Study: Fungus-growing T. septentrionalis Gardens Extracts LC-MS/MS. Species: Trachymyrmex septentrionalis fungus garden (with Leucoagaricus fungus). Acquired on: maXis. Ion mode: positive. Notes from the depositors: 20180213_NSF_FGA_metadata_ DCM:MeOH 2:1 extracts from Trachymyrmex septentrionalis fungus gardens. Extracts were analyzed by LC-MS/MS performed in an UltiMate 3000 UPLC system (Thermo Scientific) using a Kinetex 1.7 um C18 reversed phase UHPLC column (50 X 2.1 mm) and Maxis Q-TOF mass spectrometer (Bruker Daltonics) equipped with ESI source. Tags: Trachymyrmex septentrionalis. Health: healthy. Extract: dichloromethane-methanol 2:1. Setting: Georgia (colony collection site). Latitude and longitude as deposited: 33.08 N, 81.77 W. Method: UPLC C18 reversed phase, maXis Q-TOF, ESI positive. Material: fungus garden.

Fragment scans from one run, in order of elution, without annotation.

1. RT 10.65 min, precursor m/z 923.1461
TOP (50-100%): m/z 923.135
HIGH (15-50%): m/z 919.633
MID (4-15%): m/z 151.111 223.057 255.154 264.182 355.073 357.137 362.181 368.092 504.246 592.496 719.553 824.048 919.571 920.174 920.656 920.731 921.167 921.611
LOW (0-4%): m/z 300.077 307.163 326.880 336.110 478.797 486.287 575.394 593.348 637.102 754.078 762.522 851.445 859.627 883.589 918.670 919.433

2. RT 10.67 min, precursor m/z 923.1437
TOP (50-100%): m/z 923.133
HIGH (15-50%): m/z 919.682 920.667
MID (4-15%): m/z 167.142 177.115 206.135 323.227 360.080 368.143 411.314 413.196 543.348 908.795 918.634 919.634 920.433 921.635
LOW (0-4%): m/z 128.955 157.009 313.192 340.169 352.036 371.099 622.039 705.528 718.468 735.573 773.992 785.468 879.984 918.378 919.562 920.298 920.830 921.073 921.193

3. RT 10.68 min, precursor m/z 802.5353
TOP (50-100%): m/z 146.982 619.470
HIGH (15-50%): m/z 95.084 264.233 298.943 353.202 464.306 465.234 620.477 621.482 743.444 800.635 802.545
MID (4-15%): m/z 116.069 193.199 337.273 338.285 353.088 396.269 410.255 445.332 463.172 468.093 481.221 521.197 575.500 597.481 603.465 604.546 621.831 682.103 735.655 743.230 745.439 799.388 799.734

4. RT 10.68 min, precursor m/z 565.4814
TOP (50-100%): m/z 565.482
HIGH (15-50%): m/z 208.211 298.371 310.309 459.405
MID (4-15%): m/z 155.070 236.210 236.242 258.222 262.102 289.155 299.258 299.305 308.290 332.137 368.318 386.948 441.801 483.332 516.325 518.447 560.247 562.492 563.394

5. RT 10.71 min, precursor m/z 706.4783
TOP (50-100%): m/z 706.482
HIGH (15-50%): m/z 551.338 641.516 663.457 686.805
MID (4-15%): m/z 117.086 182.086 194.056 203.116 226.044 241.188 243.108 283.261 295.891 299.090 337.191 344.237 355.065 429.291 449.299 574.485 607.399 611.474 611.526 621.436 642.512 643.493 654.751 665.188 665.453 668.447 690.913 692.511 702.524 703.029 703.513

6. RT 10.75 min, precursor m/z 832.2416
TOP (50-100%): m/z 355.071
HIGH (15-50%): m/z 207.036 221.082 223.059 236.028 239.085 281.050 282.057 299.061 356.068 373.077 415.034 429.085 830.656
MID (4-15%): m/z 149.046 151.046 167.055 198.045 208.035 213.159 222.087 225.041 237.058 238.111 240.101 267.090 300.072 307.218 357.074 358.073 359.022 577.139 658.861 671.523 719.462 763.604

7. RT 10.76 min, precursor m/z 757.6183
TOP (50-100%): m/z 757.612
HIGH (15-50%): m/z 474.412
MID (4-15%): m/z 124.088 156.984 163.110 184.069 200.138 221.077 228.932 232.937 278.994 285.132 325.214 336.214 363.174 397.093 442.212 458.247 470.029 477.352 505.351 587.360 591.496 597.400 600.560 614.549 621.531 688.000 690.476 690.638 692.630 714.569 740.537 755.480 755.539 755.608

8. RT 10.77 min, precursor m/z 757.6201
TOP (50-100%): m/z 757.615
MID (4-15%): m/z 95.080 184.064 184.988 233.080 279.150 280.150 347.213 415.230 447.334 479.346 538.344 570.459 589.422 591.492 599.478 650.485 687.549 699.571 734.528 754.516
LOW (0-4%): m/z 162.974 336.210 622.508 629.512 694.361 709.565 755.509 755.567

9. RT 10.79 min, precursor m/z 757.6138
TOP (50-100%): m/z 757.623
MID (4-15%): m/z 184.071 391.290 621.484 705.799 755.511
LOW (0-4%): m/z 165.124 187.096 220.139 306.135 347.238 350.150 398.185 439.225 461.325 481.378 499.286 511.416 535.328 536.941 556.976 617.494 620.520 639.467 643.525 690.628 696.739 707.518 719.038 719.414 719.495 733.991 754.207 754.654 755.653 755.694

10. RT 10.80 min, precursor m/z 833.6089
TOP (50-100%): m/z 833.602
HIGH (15-50%): m/z 267.084 285.098 355.071 831.589
MID (4-15%): m/z 124.936 166.099 175.051 179.071 195.103 221.081 223.107 239.115 257.108 258.023 272.159 281.040 281.062 282.055 285.005 299.066 344.983 356.063 357.086 359.040 393.257 454.167 697.340 698.990 705.458 720.480 723.385 771.592 830.581 831.126 831.634

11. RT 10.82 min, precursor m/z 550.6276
TOP (50-100%): m/z 550.625
MID (4-15%): m/z 155.062 251.009 254.154 282.274 285.289 309.208 347.024 485.111 493.990 505.285 505.446 530.511 532.373
LOW (0-4%): m/z 314.994 337.275 534.500

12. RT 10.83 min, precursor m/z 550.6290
TOP (50-100%): m/z 550.637
MID (4-15%): m/z 109.106 210.095 213.041 252.033 271.318 282.283 296.257 306.138 413.090 425.175 447.348 509.946 520.354
LOW (0-4%): m/z 490.002 522.002 548.474

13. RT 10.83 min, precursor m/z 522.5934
TOP (50-100%): m/z 522.596
HIGH (15-50%): m/z 117.960
MID (4-15%): m/z 178.986 243.195 296.329 318.130 406.165 436.144 469.235 479.370 520.398 520.479 520.571
LOW (0-4%): m/z 475.366

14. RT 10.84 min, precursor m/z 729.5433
TOP (50-100%): m/z 729.540
HIGH (15-50%): m/z 685.426 706.475
MID (4-15%): m/z 218.038 219.175 241.112 271.106 279.156 301.212 310.306 329.035 341.305 379.300 465.369 507.102 557.447 575.524 589.541 643.886 658.587 663.523 669.605 681.486 686.444 687.426 697.369 706.145 706.810 707.155 711.526 711.568 725.512 726.475 726.589 727.489 727.631

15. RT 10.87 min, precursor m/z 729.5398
TOP (50-100%): m/z 729.542
MID (4-15%): m/z 122.100 162.976 219.177 327.287 447.303 561.313 591.499 685.433 686.439 687.415 706.143 706.490 706.814 706.870 727.520 727.958
LOW (0-4%): m/z 158.984 165.105 171.028 243.084 245.233 271.144 358.236 387.198 423.367 431.299 542.720 550.972 595.966 663.493 711.490 711.532 714.800 726.445 728.008

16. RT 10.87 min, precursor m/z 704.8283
TOP (50-100%): m/z 117.090 244.161
HIGH (15-50%): m/z 115.113 145.099 173.124 173.157 175.133 233.180 273.178 357.056 371.240 418.296 429.292 438.283 485.376 502.332 525.853 553.385 561.495 603.360 607.385 681.164 686.801 702.488 702.542

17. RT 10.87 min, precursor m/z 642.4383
TOP (50-100%): m/z 642.437
MID (4-15%): m/z 167.062 203.023 215.166 245.079 274.800 346.999 377.034 466.255 519.484 545.443 555.953 560.963 575.110 583.017 621.489 623.016 639.400 640.432 640.478 640.521 640.892 640.918
LOW (0-4%): m/z 407.299 450.349 465.044 621.426 626.091

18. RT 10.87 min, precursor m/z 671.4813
TOP (50-100%): m/z 603.486
HIGH (15-50%): m/z 324.173 603.542 617.908 669.970
MID (4-15%): m/z 251.143 264.039 282.258 286.222 391.300 504.336 603.635 604.499 605.503 606.509 629.464 630.498 632.047 634.011 651.677 652.429 669.260 669.344 669.411 669.924

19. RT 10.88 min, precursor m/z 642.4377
TOP (50-100%): m/z 642.432
HIGH (15-50%): m/z 239.243
MID (4-15%): m/z 110.073 112.088 157.119 278.144 281.046 303.167 388.281 393.202 395.023 397.130 429.095 529.406 549.470 559.503 560.518 561.952 577.479 578.942 585.533 601.000 601.477 603.001 622.031 622.070 639.547 640.408 640.492 640.534 640.572 640.908

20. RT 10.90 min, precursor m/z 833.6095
TOP (50-100%): m/z 831.614 833.620
HIGH (15-50%): m/z 236.027 249.074 267.081 344.255 831.681
MID (4-15%): m/z 150.045 181.088 195.062 222.084 240.093 247.058 254.978 265.072 266.078 285.101 287.095 317.141 332.189 356.077 358.163 415.040 438.209 466.175 544.361 549.347 552.267 560.194 600.517 659.443 695.624 721.489 722.505 774.579 787.042

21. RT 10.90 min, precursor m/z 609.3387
TOP (50-100%): m/z 609.345
HIGH (15-50%): m/z 283.258 341.007
MID (4-15%): m/z 273.033 299.054 327.178 344.938 404.143 406.332 481.386 489.047 523.014 543.736 565.430 572.447 606.498 607.350 607.477 607.570

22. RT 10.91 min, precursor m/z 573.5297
TOP (50-100%): m/z 573.537
HIGH (15-50%): m/z 231.994 571.481
MID (4-15%): m/z 117.959 128.044 149.028 199.028 312.319 369.190 410.136 416.140 423.047 492.981 527.373 530.513 534.140 540.490 566.083 570.312 570.927 571.320
LOW (0-4%): m/z 530.936

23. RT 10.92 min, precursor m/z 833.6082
TOP (50-100%): m/z 833.609
HIGH (15-50%): m/z 149.132 249.073 263.243 267.088 661.453 831.498 831.585 831.632
MID (4-15%): m/z 222.112 239.088 246.015 265.073 267.044 268.081 285.099 291.085 323.074 340.154 362.134 391.292 395.195 439.214 591.352 599.526 600.419 600.501 628.479 706.457 721.488 722.483 732.421 773.579 829.617 830.053 831.082

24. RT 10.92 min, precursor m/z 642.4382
TOP (50-100%): m/z 215.052 260.081 365.022 391.202 557.956 573.519 577.474 599.324 639.574 640.405
HIGH (15-50%): m/z 157.105 385.327 388.199 452.003 559.518 572.405 582.010 622.008 623.419 624.418

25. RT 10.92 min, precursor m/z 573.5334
TOP (50-100%): m/z 573.535
MID (4-15%): m/z 267.173 527.360
LOW (0-4%): m/z 190.078 318.175 397.116 415.191 425.276 506.348 527.024 529.446 553.465 567.461 571.409

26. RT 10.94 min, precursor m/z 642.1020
TOP (50-100%): m/z 642.099
MID (4-15%): m/z 128.977 156.922 157.123 217.065 223.147 339.296 340.291 369.997 391.308 454.450 502.943 546.463 549.980 559.516 573.531 579.302 594.302 603.785 623.481 624.607 637.475 638.544 640.438 640.508
LOW (0-4%): m/z 453.181 577.885 624.091 639.497

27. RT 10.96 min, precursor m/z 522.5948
TOP (50-100%): m/z 522.595
MID (4-15%): m/z 167.998 170.995 198.999 298.340 299.353 307.017 424.378 514.454 519.371 520.394 520.496 520.581

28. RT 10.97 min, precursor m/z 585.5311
TOP (50-100%): m/z 585.532
MID (4-15%): m/z 117.960 193.090 243.134 282.280 299.183 299.299 371.244 387.329 444.083 507.011 529.380 537.545 547.482 558.008 582.242 583.519 583.901
LOW (0-4%): m/z 197.019 327.209

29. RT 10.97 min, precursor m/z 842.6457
TOP (50-100%): m/z 842.654
HIGH (15-50%): m/z 840.634
MID (4-15%): m/z 174.096 196.081 203.127 223.099 277.216 319.974 389.339 398.284 398.303 477.329 491.170 506.264 532.355 554.371 561.338 605.510 643.513 660.983 688.511 708.428 710.322 728.512 773.557 776.643 782.215 784.494 796.546 838.556
LOW (0-4%): m/z 391.277 616.381 729.500 730.557 730.662 735.473

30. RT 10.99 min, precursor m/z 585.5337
TOP (50-100%): m/z 585.530
MID (4-15%): m/z 260.070 301.211 311.320 505.019 528.338 536.372
LOW (0-4%): m/z 181.097 281.288 282.295 289.241 299.199 299.301 350.109 377.322 558.015 570.491 582.874

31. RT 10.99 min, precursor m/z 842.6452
TOP (50-100%): m/z 842.646
MID (4-15%): m/z 175.014 233.080 280.239 378.249 462.071 473.202 477.326 583.330 588.226 594.965 597.006 618.493 647.078 671.546 685.467 706.134 709.243 716.434 730.453 731.526 756.358 785.297 838.525 840.115 840.641
LOW (0-4%): m/z 443.294 544.005 575.498 610.421 654.005 668.468 730.530 741.022

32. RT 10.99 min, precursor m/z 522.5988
TOP (50-100%): m/z 522.598
HIGH (15-50%): m/z 112.125 270.311
MID (4-15%): m/z 147.064 216.006 281.053 350.936 420.226 433.348 481.448

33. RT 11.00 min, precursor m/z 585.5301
TOP (50-100%): m/z 585.534
HIGH (15-50%): m/z 583.280
MID (4-15%): m/z 115.956 163.073 282.277 283.264 409.111 459.312 471.414 475.993 518.972 536.372 543.415 582.367 582.439 582.863 583.382 583.464
LOW (0-4%): m/z 271.177 310.315 393.967 529.069 558.007 578.244

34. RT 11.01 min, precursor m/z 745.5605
TOP (50-100%): m/z 745.555
HIGH (15-50%): m/z 633.435
MID (4-15%): m/z 195.097 459.316 521.304 522.312 634.447 635.443 743.524 743.576
LOW (0-4%): m/z 175.007 191.029 194.990 203.027 302.139 329.199 337.172 391.168 392.168 455.032 461.198 463.295 477.308 481.040 489.322 490.104 514.971 523.311 572.529 599.056 599.498 601.523 601.558 665.002 674.536 726.163

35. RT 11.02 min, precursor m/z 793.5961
TOP (50-100%): m/z 513.352 793.601
HIGH (15-50%): m/z 107.080 155.104 163.156 177.166 491.381 514.357 575.514 599.505 621.486 752.508 789.587
MID (4-15%): m/z 161.132 209.044 286.995 337.314 339.161 341.160 382.262 391.079 399.398 400.397 422.257 435.244 442.263 559.499 583.399 643.550 721.427 725.497 727.557 753.468 781.294 789.884 791.595

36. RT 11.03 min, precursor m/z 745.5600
TOP (50-100%): m/z 745.556
HIGH (15-50%): m/z 633.438 634.441
MID (4-15%): m/z 409.190 521.307 522.310
LOW (0-4%): m/z 95.085 181.058 184.058 239.057 245.106 349.171 463.266 463.345 504.308 504.401 524.316 527.854 601.473 613.273 634.398 635.446 675.505 678.995 681.253 700.592 724.825 725.472 725.815 736.942 741.331 741.635 742.454 742.531 743.511 743.587

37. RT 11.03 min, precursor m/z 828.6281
TOP (50-100%): m/z 828.637
HIGH (15-50%): m/z 267.159 391.283 392.285
MID (4-15%): m/z 111.045 138.048 148.999 152.152 158.990 194.126 213.024 236.036 238.062 261.222 279.152 321.191 322.209 328.106 376.343 378.253 391.346 409.293 415.213 468.943 530.284 536.973 575.421 576.284 577.526 601.525 628.399 688.411 706.476 761.473 762.499 826.077

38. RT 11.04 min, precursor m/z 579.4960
TOP (50-100%): m/z 579.500
MID (4-15%): m/z 221.146 252.056 267.048 282.268 283.294 313.278 351.282 460.295 511.169 577.329 577.427
LOW (0-4%): m/z 281.291 426.370 531.436 537.467 558.443

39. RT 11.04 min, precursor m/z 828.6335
TOP (50-100%): m/z 828.632
HIGH (15-50%): m/z 218.023 391.275
MID (4-15%): m/z 179.100 194.129 197.078 207.136 222.154 229.102 267.152 279.161 291.124 338.168 340.170 364.246 391.393 392.293 392.319 410.289 465.308 499.345 525.283 575.503 576.423 586.379 716.523 719.456 722.530 751.328 753.408 762.469 797.522 824.581 825.559 826.130 826.882

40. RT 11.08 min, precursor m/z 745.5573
TOP (50-100%): m/z 745.559
HIGH (15-50%): m/z 633.440
MID (4-15%): m/z 142.914 179.995 184.068 282.962 305.181 355.233 391.169 427.215 465.301 475.331 521.297 521.329 523.320 589.457 619.524 634.432 635.462 636.462 653.093 679.487 708.507 725.497 725.850 741.598 741.700 742.092 743.633
LOW (0-4%): m/z 223.059 412.490 522.308 574.843 635.429
